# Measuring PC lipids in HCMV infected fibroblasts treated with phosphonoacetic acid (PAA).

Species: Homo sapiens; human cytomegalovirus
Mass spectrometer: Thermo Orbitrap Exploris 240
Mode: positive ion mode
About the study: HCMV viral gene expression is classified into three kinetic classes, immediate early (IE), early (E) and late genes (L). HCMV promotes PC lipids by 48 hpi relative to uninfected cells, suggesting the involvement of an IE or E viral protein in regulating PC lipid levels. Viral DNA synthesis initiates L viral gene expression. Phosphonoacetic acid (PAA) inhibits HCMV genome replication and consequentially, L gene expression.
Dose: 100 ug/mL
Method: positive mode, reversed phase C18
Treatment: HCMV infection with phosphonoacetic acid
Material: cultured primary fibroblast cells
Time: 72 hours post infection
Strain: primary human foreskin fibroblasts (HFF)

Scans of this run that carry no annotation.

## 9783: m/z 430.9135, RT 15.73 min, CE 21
60.0809; 8 | 64.9775; 12 | 98.9842; 4 | 158.9640; 100 | 430.9153; 17

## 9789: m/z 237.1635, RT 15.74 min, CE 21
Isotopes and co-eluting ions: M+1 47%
55.9081; 2 | 76.9017; 1 | 107.0854; 2 | 125.1091; 1 | 131.0854; 34 | 222.1405; 3 | 237.1635; 100

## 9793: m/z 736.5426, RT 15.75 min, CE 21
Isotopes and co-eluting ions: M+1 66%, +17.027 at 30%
355.3682; 3 | 495.2660; 3 | 527.4078; 3 | 551.3284; 7 | 607.3931; 14 | 661.6177; 3 | 663.4528; 9 | 736.5434; 100

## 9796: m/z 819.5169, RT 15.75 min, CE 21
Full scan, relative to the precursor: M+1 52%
102.1279; 44 | 156.1746; 50 | 202.0896; 100 | 635.6615; 50

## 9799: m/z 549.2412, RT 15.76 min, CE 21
74.5047; 76 | 75.3786; 73 | 78.2853; 86 | 83.7399; 68 | 90.5074; 74 | 102.1277; 100 | 104.1462; 69 | 128.5474; 83 | 320.1380; 77 | 528.2642; 81

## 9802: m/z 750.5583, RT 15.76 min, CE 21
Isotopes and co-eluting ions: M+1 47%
88.1120; 100 | 750.5583; 55

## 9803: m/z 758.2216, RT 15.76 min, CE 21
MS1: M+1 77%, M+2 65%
149.0447; 11 | 281.0513; 15 | 299.0615; 32 | 341.0178; 9 | 355.0695; 12 | 359.0282; 15 | 415.0367; 14 | 429.0887; 12 | 503.1068; 10 | 758.2215; 100

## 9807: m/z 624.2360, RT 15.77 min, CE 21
78.8695; 8 | 88.1121; 100 | 158.9640; 10 | 221.0848; 16 | 239.0951; 12 | 281.0491; 9 | 295.1037; 8 | 535.5074; 8 | 565.5640; 17 | 624.2352; 21

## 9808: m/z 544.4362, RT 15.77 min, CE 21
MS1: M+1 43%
58.8985; 49 | 64.9773; 61 | 66.0580; 45 | 227.0824; 100

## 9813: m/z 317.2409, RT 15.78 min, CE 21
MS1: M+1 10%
97.8773; 9 | 102.1277; 100 | 105.0174; 10 | 147.9602; 9

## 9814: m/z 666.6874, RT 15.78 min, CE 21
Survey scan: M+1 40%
102.1277; 100 | 184.1967; 6 | 191.0611; 5 | 224.1267; 7 | 319.3454; 6 | 349.1516; 6 | 493.9388; 6 | 565.5637; 14 | 584.5099; 7 | 666.6885; 21

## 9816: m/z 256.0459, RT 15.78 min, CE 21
125.1072; 8 | 194.0092; 61 | 256.0461; 100

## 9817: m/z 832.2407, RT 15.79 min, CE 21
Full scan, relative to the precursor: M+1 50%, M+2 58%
107.1159; 7 | 221.0843; 11 | 225.0433; 7 | 239.0948; 10 | 281.0516; 10 | 299.0627; 14 | 355.0700; 66 | 429.0892; 8 | 543.1291; 6 | 832.2380; 100

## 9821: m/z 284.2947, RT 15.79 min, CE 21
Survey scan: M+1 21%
88.0756; 1 | 284.2947; 100

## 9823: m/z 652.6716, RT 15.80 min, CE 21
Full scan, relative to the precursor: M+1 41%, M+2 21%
88.1121; 100 | 215.1752; 6 | 217.7592; 6 | 327.0022; 6 | 342.9679; 7 | 564.4357; 6 | 597.0865; 7 | 607.9748; 6 | 616.3199; 7 | 652.6702; 42

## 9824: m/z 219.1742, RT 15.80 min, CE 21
187.2076; 2 | 219.1743; 100

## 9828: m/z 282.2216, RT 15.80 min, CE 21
118.9188; 4 | 119.8977; 3 | 124.0232; 3 | 127.0212; 5 | 150.1319; 4 | 282.2218; 100

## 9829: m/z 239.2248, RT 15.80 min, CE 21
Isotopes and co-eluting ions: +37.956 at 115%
102.1277; 100 | 136.0141; 10 | 191.0140; 8 | 222.8509; 9 | 233.8232; 9

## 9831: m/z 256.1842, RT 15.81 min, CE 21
88.0757; 1 | 125.1074; 1 | 174.1060; 1 | 194.0093; 5 | 256.1842; 100

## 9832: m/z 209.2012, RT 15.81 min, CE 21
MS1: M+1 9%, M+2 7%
149.0233; 5 | 167.0339; 1 | 209.2010; 100

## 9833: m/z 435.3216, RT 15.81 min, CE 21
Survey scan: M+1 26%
52.0521; 24 | 69.2846; 23 | 71.1754; 23 | 83.7773; 21 | 113.6729; 22 | 130.5251; 21 | 134.6427; 21 | 255.2276; 25 | 435.3252; 100

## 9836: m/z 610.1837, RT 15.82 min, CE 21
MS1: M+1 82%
191.0562; 9 | 239.0951; 13 | 281.1711; 10 | 355.0698; 88 | 435.1486; 9 | 485.0562; 10 | 537.5364; 32 | 565.5658; 10 | 610.1831; 100

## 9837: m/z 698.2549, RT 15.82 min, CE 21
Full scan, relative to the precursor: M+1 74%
77.9073; 32 | 221.0842; 48 | 225.0429; 33 | 239.0949; 74 | 254.7814; 31 | 295.1034; 66 | 369.1225; 40 | 387.2278; 36 | 622.0648; 34 | 698.2544; 100

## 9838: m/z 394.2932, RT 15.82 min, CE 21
63.9508; 47 | 150.0266; 100 | 171.7929; 41 | 209.1176; 53 | 234.8265; 47 | 292.7435; 43 | 308.8151; 43 | 315.2200; 43 | 370.4526; 41 | 394.2975; 49

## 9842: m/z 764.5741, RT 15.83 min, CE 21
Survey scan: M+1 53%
102.1277; 100 | 764.5739; 36

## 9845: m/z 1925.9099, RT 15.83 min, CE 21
342.2842; 94 | 486.8443; 82 | 499.3008; 80 | 605.8228; 100 | 935.5854; 99

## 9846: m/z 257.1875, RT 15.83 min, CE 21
74.8990; 1 | 125.1075; 1 | 195.0127; 2 | 196.0053; 1 | 213.2086; 1 | 257.1874; 100

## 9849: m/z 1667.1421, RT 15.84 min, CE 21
169.2116; 73 | 744.8241; 80 | 816.6612; 100 | 1285.3868; 92

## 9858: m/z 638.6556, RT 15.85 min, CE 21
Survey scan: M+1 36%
75.8912; 19 | 102.1277; 100 | 103.1308; 26 | 113.8695; 16 | 165.0777; 17 | 199.1866; 16 | 212.7641; 17 | 225.0714; 15 | 281.2245; 16 | 457.0942; 17

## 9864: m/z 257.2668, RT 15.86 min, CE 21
68.9565; 1 | 79.9313; 1 | 130.8529; 1 | 195.0126; 3 | 196.0051; 2 | 240.1903; 1 | 245.9991; 1 | 254.2796; 1 | 257.2669; 100

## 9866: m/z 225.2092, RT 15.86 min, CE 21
87.9234; 8 | 88.1121; 22 | 100.1121; 100 | 102.1277; 98

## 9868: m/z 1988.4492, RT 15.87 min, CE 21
192.8398; 81 | 291.2162; 100 | 294.9000; 78 | 364.2590; 77 | 1388.5392; 86

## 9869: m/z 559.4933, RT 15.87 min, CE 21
60.0681; 54 | 101.0630; 71 | 102.1280; 60 | 235.1960; 63 | 475.4000; 93 | 517.4466; 100 | 548.6114; 57

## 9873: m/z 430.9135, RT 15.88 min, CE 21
60.0808; 12 | 64.9775; 13 | 158.9639; 100 | 430.9157; 23

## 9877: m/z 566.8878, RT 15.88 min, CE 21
158.9641; 72 | 203.0853; 100 | 281.2957; 43 | 282.2794; 43 | 283.2826; 63 | 309.3273; 29 | 310.3102; 47 | 311.3140; 53 | 328.3416; 43 | 430.9134; 41

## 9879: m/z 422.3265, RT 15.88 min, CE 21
84.9434; 68 | 123.8783; 73 | 149.0236; 100 | 346.0334; 70

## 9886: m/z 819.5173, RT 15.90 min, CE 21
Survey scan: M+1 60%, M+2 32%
98.0663; 73 | 156.1752; 83 | 336.8800; 77 | 391.1768; 100 | 405.3631; 75 | 492.7467; 75

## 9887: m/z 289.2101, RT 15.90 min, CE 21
55.9005; 10 | 88.1121; 100 | 118.8643; 13 | 204.9610; 11

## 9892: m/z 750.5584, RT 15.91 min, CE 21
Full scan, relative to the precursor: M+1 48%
88.1120; 100 | 750.5582; 54

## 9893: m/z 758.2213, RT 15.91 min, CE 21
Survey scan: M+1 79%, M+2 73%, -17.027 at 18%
149.0446; 7 | 281.0507; 18 | 299.0615; 33 | 341.0186; 10 | 355.0709; 16 | 359.0289; 16 | 415.0360; 17 | 429.0892; 19 | 503.1078; 12 | 758.2214; 100

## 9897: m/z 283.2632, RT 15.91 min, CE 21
80.0241; 6 | 89.0598; 9 | 133.0860; 7 | 139.1095; 7 | 155.1719; 7 | 163.8466; 7 | 197.9137; 7 | 215.0546; 6 | 243.1100; 7 | 283.2630; 100

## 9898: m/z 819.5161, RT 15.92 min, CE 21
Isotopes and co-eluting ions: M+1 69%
104.7655; 70 | 171.4345; 71 | 283.5056; 72 | 493.8927; 81 | 530.5378; 100

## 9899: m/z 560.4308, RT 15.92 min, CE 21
72.0182; 37 | 117.0584; 38 | 119.8360; 44 | 138.9803; 45 | 158.9644; 70 | 170.1539; 100 | 297.8065; 38 | 462.3257; 42

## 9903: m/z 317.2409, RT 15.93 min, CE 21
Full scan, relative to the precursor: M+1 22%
57.9778; 9 | 74.0315; 9 | 102.1277; 100 | 106.9758; 9 | 241.0497; 11

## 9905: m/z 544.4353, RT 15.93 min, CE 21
64.9776; 88 | 108.8437; 72 | 129.1496; 64 | 167.9936; 100 | 263.9399; 69 | 264.2143; 80 | 268.7178; 61 | 289.2032; 64 | 343.6850; 64 | 458.3885; 63

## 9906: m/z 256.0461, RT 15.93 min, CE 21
88.0757; 8 | 125.1073; 11 | 194.0093; 69 | 256.0460; 100

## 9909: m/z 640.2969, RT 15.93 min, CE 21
102.1278; 100 | 103.1313; 24 | 212.0253; 16

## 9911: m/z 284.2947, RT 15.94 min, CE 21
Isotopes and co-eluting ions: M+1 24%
284.0556; 1 | 284.2946; 100

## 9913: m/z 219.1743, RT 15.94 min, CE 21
67.8996; 2 | 82.9448; 3 | 219.1742; 100

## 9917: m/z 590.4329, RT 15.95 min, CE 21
102.1278; 100 | 118.1582; 14 | 325.2238; 16 | 498.8193; 14 | 590.4330; 19

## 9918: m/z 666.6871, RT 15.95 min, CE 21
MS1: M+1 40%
102.1276; 100 | 103.1315; 20 | 178.1125; 15 | 260.1361; 15 | 535.0692; 23 | 566.5686; 21 | 643.5864; 35

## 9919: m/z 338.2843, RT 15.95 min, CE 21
83.0856; 7 | 256.2634; 86 | 303.3034; 7 | 321.3152; 15 | 338.2859; 100

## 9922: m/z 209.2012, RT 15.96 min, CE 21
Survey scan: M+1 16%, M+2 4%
149.0233; 4 | 167.0339; 1 | 209.2010; 100

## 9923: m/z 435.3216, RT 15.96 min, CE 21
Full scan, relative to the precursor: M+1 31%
58.2520; 17 | 59.7000; 20 | 59.8855; 19 | 67.8510; 20 | 69.5642; 21 | 78.5452; 19 | 90.3082; 19 | 116.5328; 22 | 152.7659; 21 | 435.3256; 100

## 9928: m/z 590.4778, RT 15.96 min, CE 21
102.1276; 100 | 118.1324; 15 | 156.9921; 13 | 161.8479; 15 | 201.2383; 15 | 282.3477; 15 | 327.9010; 13 | 346.4249; 13

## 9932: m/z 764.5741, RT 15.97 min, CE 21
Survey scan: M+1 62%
102.1276; 100 | 764.5737; 35

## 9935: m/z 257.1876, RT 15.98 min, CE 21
188.9582; 1 | 195.0127; 4 | 244.7388; 1 | 257.1875; 100

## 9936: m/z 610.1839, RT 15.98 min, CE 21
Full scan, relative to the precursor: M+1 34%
74.0965; 9 | 118.0615; 9 | 175.1211; 9 | 221.0837; 20 | 339.0022; 9 | 355.0693; 82 | 438.2386; 9 | 537.5344; 18 | 568.1528; 10 | 610.1838; 100

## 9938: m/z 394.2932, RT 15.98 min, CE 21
98.9700; 38 | 149.0234; 47 | 150.0264; 58 | 151.0292; 46 | 209.1177; 100 | 234.8700; 54 | 254.7450; 44

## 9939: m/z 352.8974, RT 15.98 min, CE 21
80.9478; 100 | 124.9736; 21 | 210.1158; 18
